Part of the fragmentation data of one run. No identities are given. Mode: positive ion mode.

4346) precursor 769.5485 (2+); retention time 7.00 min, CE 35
major (above 50% of base peak):
133.086, 177.112
moderate (10-50%):
173.456, 173.465, 769.550, 341.343, 221.139, 353.219, 960.593, 1257.910, 199.126, 1301.925
minor (below 10%):
1243.576, 1004.628, 1256.914, 175.096, 1168.848, 229.652, 1048.645, 385.369, 251.666, 1212.863, 1080.799, 828.518, 238.382, 765.875, 1236.414, 267.180, 283.177, 215.442, 674.080, 376.095, 226.328, 131.071, 153.214

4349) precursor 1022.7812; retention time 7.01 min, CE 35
major (above 50% of base peak):
964.725, 782.681, 227.187, 625.115, 243.032, 237.186, 179.861, 195.113, 109.101, 136.963, 133.101, 119.871

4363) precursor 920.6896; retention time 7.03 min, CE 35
major (above 50% of base peak):
904.665, 868.710, 133.086, 912.884, 572.633, 213.830, 244.072
moderate (10-50%):
134.141, 192.785, 124.941, 105.095

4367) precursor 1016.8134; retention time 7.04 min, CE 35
major (above 50% of base peak):
968.469, 390.113, 412.013, 452.255, 102.988, 115.849
moderate (10-50%):
104.949

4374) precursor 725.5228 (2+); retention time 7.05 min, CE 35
major (above 50% of base peak):
133.086, 173.464, 177.112
moderate (10-50%):
173.455, 221.139, 341.342, 134.089, 1214.884, 1212.889, 1169.859, 1087.908, 718.011, 360.354, 379.692, 717.513, 330.778, 808.370, 704.128, 656.341, 913.842
minor (below 10%):
1125.842, 713.649, 251.664, 760.510, 415.429, 174.525, 283.197, 234.778, 131.070, 152.979, 149.927, 165.346, 169.983, 142.196, 126.201

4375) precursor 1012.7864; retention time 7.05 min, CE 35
major (above 50% of base peak):
695.328, 261.221, 135.117, 273.282, 611.799, 751.030, 613.403, 185.179, 175.786, 133.101, 144.087, 131.951
moderate (10-50%):
107.085

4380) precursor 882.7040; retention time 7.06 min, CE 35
major (above 50% of base peak):
95.086, 358.137, 135.117, 320.802, 93.070
moderate (10-50%):
109.046, 91.054, 94.037

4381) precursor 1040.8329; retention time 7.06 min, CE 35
major (above 50% of base peak):
507.405, 299.166, 192.099, 318.702, 321.036, 390.290, 399.760, 213.020, 228.015, 110.018

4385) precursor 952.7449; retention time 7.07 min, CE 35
major (above 50% of base peak):
95.086, 921.604, 275.201, 121.101, 313.273, 333.206, 883.706, 175.112, 589.477, 345.376, 216.902
moderate (10-50%):
147.117, 321.692, 250.024, 233.835, 240.294, 107.086, 133.102, 173.842, 135.117, 172.812, 114.869, 131.119, 107.091, 109.065, 96.000

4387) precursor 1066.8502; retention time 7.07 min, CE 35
major (above 50% of base peak):
566.481, 718.255, 358.860, 342.776, 222.044, 114.087, 113.979

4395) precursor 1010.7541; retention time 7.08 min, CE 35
major (above 50% of base peak):
1010.748, 601.516
moderate (10-50%):
109.101, 617.513, 493.390, 489.358, 631.480, 517.871, 407.854, 532.007, 133.101, 413.857, 407.318, 277.216, 271.723, 283.694, 345.318, 149.133, 125.889, 107.086, 320.072, 149.940, 163.037, 198.220, 121.101, 142.814, 135.117

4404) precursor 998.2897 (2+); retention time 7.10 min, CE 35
major (above 50% of base peak):
173.456, 173.466, 299.062, 355.071, 359.030
moderate (10-50%):
371.103, 285.011, 429.090, 277.217, 617.515, 495.406, 445.121, 611.465, 467.376, 341.304, 261.221, 167.056, 601.519, 493.390, 356.071, 654.568, 917.726, 503.109, 240.201, 1799.337, 225.044, 1671.019, 591.494, 573.486, 799.838, 471.792, 1617.893, 308.097, 172.411, 701.038, 276.142

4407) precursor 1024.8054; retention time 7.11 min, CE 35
major (above 50% of base peak):
109.101, 601.519, 277.217, 493.389, 386.660
moderate (10-50%):
121.101, 151.111, 450.792, 147.117, 131.086, 133.101, 199.178, 191.205, 145.102, 107.086, 118.118

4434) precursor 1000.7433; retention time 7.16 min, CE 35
major (above 50% of base peak):
109.101, 575.506, 119.086, 107.086, 277.216, 467.373, 151.112, 355.071, 105.070, 648.312, 944.801, 685.389, 121.101, 117.070, 338.380, 435.228
moderate (10-50%):
205.206, 172.997, 133.102

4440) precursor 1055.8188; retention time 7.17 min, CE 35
major (above 50% of base peak):
685.287, 1048.327, 274.728, 548.685, 693.016, 259.123, 135.116, 122.017
moderate (10-50%):
103.043, 101.034

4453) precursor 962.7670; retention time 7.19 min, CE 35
major (above 50% of base peak):
277.217, 893.723, 109.101, 147.117, 875.713, 611.468, 261.222, 615.498, 107.086, 493.390, 599.504, 149.133, 587.470, 119.086, 121.101, 135.117, 627.464, 131.086, 613.484, 151.112, 617.512
moderate (10-50%):
105.070, 133.101, 123.117, 259.206, 826.659, 505.392, 293.211, 275.202, 161.133, 545.383, 145.101, 645.473, 159.117, 491.374, 631.495

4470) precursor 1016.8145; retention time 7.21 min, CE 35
major (above 50% of base peak):
575.503, 926.724, 979.650, 466.825, 623.609, 201.176, 547.702, 433.692, 212.961, 377.312
moderate (10-50%):
318.836, 158.182, 119.086, 157.924, 107.049, 104.875, 115.939

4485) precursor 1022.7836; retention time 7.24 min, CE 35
major (above 50% of base peak):
493.391, 109.101, 793.634, 121.101, 261.222, 277.217
moderate (10-50%):
533.420, 615.499, 491.373, 779.617, 238.188, 615.047, 133.101, 599.502, 107.086, 284.722, 342.090, 135.117, 251.136, 475.345, 131.085, 246.757

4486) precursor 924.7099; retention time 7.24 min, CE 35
major (above 50% of base peak):
924.699
moderate (10-50%):
836.610, 547.471, 177.113, 95.086, 133.086, 600.547, 575.508, 611.469, 595.471
minor (below 10%):
523.392, 171.912, 165.046, 163.940, 121.101, 141.168, 150.862, 145.102, 123.941, 156.848, 136.861, 127.958, 125.877, 158.030, 128.898, 107.086

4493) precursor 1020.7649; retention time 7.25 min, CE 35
major (above 50% of base peak):
1020.763, 748.593, 255.867
moderate (10-50%):
210.937, 107.086, 196.880, 497.028, 201.939, 179.160, 116.077

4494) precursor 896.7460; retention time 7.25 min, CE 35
major (above 50% of base peak):
382.412, 465.357, 549.619, 533.718, 109.102, 224.834, 245.925, 95.086, 163.145, 115.013, 136.127

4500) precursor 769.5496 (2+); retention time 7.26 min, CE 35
major (above 50% of base peak):
133.086, 177.112, 184.074
moderate (10-50%):
221.139, 173.457, 769.544, 341.343, 385.369, 147.355, 1168.851, 1049.657, 131.070, 1300.938, 761.535
minor (below 10%):
134.090, 147.365, 173.466, 199.126, 283.176, 309.192, 1092.668, 265.165, 872.540, 155.099, 251.665, 1125.829, 1257.912, 185.077, 342.347, 222.769, 1344.937, 1213.880, 229.652, 618.031, 1256.916, 1511.823

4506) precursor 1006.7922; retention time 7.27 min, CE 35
major (above 50% of base peak):
1006.796, 615.502, 277.216, 109.101, 493.389, 908.507, 617.513, 275.202, 363.114, 439.533, 243.268, 190.900, 344.338
moderate (10-50%):
156.038, 311.355, 121.101, 107.086, 142.882, 154.008, 120.009, 112.972, 129.126, 108.121

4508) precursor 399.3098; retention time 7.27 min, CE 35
major (above 50% of base peak):
399.310
moderate (10-50%):
296.296, 71.086, 101.060, 198.895, 111.982, 370.910, 393.367

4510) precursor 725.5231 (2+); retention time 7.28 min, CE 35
major (above 50% of base peak):
173.461, 133.086
moderate (10-50%):
177.112, 221.139, 341.343, 134.090, 718.012, 1213.878, 309.193, 1125.837
minor (below 10%):
717.513, 155.100, 385.368, 265.167, 131.071, 1447.439, 1187.578, 917.577, 1081.821, 199.829, 855.516, 161.117, 175.097, 397.245, 298.100, 253.839, 150.149, 211.857, 282.551, 198.682, 168.516, 196.172, 158.540, 149.090, 148.544

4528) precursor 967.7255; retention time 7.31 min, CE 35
major (above 50% of base peak):
879.632, 967.721
moderate (10-50%):
949.711, 655.492, 335.220
minor (below 10%):
597.377, 791.536, 685.466, 861.614, 133.086

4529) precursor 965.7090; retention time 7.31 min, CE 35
major (above 50% of base peak):
877.617, 965.706, 789.529
moderate (10-50%):
859.606, 947.695, 565.388
minor (below 10%):
777.530, 277.218, 847.606, 335.221, 653.478, 865.619, 509.288, 618.518, 805.522, 590.485, 109.102

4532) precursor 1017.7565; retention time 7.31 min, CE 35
major (above 50% of base peak):
1017.756, 929.670
moderate (10-50%):
461.362, 540.684, 353.198, 600.281, 174.121, 212.138, 192.243

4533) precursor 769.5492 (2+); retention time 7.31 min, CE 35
major (above 50% of base peak):
184.074, 133.086, 177.112
moderate (10-50%):
769.550, 173.464, 221.139, 341.342, 199.125, 761.537, 131.070, 265.165
minor (below 10%):
175.097, 385.369, 1212.880, 1300.934, 1256.899, 173.454, 1092.668, 134.089, 309.191, 1005.619, 283.176, 229.652, 1301.936, 243.152, 1168.846, 1388.985, 1124.831, 491.437, 155.099, 761.038, 251.664, 355.793, 327.202, 1180.737, 1257.900

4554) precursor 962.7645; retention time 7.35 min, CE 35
major (above 50% of base peak):
894.725, 109.101, 277.217, 293.211, 121.101, 135.117, 278.220, 534.427, 149.133, 107.086, 294.215, 310.851, 292.244, 261.221
moderate (10-50%):
106.073, 507.029, 131.086, 313.859, 151.112, 291.298, 472.422, 105.070, 435.227, 275.094, 463.681, 310.187, 139.112, 181.886, 168.898, 157.954, 125.096, 119.086, 97.101, 99.080

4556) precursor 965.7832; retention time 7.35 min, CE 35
major (above 50% of base peak):
877.618, 789.530
moderate (10-50%):
859.607, 947.697, 777.529, 653.476
minor (below 10%):
565.387, 618.519, 335.220, 849.621, 847.608, 277.216, 865.614, 590.485, 635.465

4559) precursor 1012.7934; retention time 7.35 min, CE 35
major (above 50% of base peak):
922.517, 615.923, 688.675, 723.767, 305.092, 394.794, 290.945, 341.764, 451.483, 210.169, 158.876, 135.117, 136.089, 133.873, 145.126, 109.101, 119.927
moderate (10-50%):
99.933

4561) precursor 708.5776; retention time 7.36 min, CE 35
major (above 50% of base peak):
495.271, 663.460, 607.397, 439.208
moderate (10-50%):
551.334, 383.145, 327.081
minor (below 10%):
227.203

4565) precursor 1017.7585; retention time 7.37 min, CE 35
major (above 50% of base peak):
1017.754, 929.666
moderate (10-50%):
841.579, 538.064, 536.046, 493.820, 404.729, 757.592, 624.469, 657.037, 643.218, 674.503, 314.876, 185.804, 104.900, 102.889, 125.149

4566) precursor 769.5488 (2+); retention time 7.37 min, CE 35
major (above 50% of base peak):
184.073, 173.458, 133.086
moderate (10-50%):
177.112, 173.467, 221.139, 761.534, 960.598
minor (below 10%):
1301.929, 199.125, 353.218, 1169.853, 1257.900, 1248.263, 491.015, 746.147, 1299.292, 657.497, 1004.623, 769.555, 957.920, 455.846, 686.373, 341.343, 461.216, 197.117, 220.631, 223.624, 221.940, 131.070, 242.683, 146.121, 133.383, 143.567, 161.118, 210.386

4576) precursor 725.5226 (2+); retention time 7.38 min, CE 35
major (above 50% of base peak):
173.461
moderate (10-50%):
133.086
minor (below 10%):
177.113, 826.336, 353.219, 757.686, 1048.690, 529.952, 298.228, 178.617, 348.040, 311.301, 228.282, 324.049, 208.453, 155.985, 148.998, 128.031, 154.339, 138.618

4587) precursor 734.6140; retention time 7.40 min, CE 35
major (above 50% of base peak):
184.074
minor (below 10%):
86.097, 125.000

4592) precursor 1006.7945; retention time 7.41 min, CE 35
major (above 50% of base peak):
133.086, 767.622, 177.113, 611.468, 573.489, 867.709
moderate (10-50%):
119.086, 179.143, 313.275, 795.638, 335.220, 552.628, 597.487, 224.795, 453.656, 791.189, 261.221, 222.928, 175.036, 135.117, 121.102, 493.391, 422.767, 491.372, 109.101, 146.021, 105.070

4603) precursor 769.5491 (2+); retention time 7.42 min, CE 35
major (above 50% of base peak):
173.461, 133.086, 184.074
moderate (10-50%):
177.112, 769.558, 221.139, 341.342, 761.033, 283.176, 385.370, 229.652, 243.152, 1004.620, 353.219, 1048.644
minor (below 10%):
131.070, 466.103, 1300.943, 309.192, 761.537, 397.241, 455.235, 839.141, 260.871, 238.166, 710.488, 155.099, 134.981, 960.589, 215.894, 663.118, 793.609, 527.822, 273.144, 252.169, 188.375

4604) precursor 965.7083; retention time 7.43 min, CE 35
major (above 50% of base peak):
877.616, 965.704
moderate (10-50%):
947.695, 859.607, 725.498, 653.476, 737.499, 565.387, 764.594, 335.220
minor (below 10%):
708.495, 707.488, 847.605, 789.528, 618.517, 277.216, 333.205, 795.575, 665.476, 825.585, 121.101, 929.683, 635.466, 107.086, 109.101, 247.131

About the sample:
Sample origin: Homo sapiens
Mass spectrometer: Obitrap ID-X Tribrid
Time: 2-10 days (fresh, pre-placement)
Method: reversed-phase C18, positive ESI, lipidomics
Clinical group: deceased body donor
Decomposition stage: Fresh
Material: tibial bone
Title: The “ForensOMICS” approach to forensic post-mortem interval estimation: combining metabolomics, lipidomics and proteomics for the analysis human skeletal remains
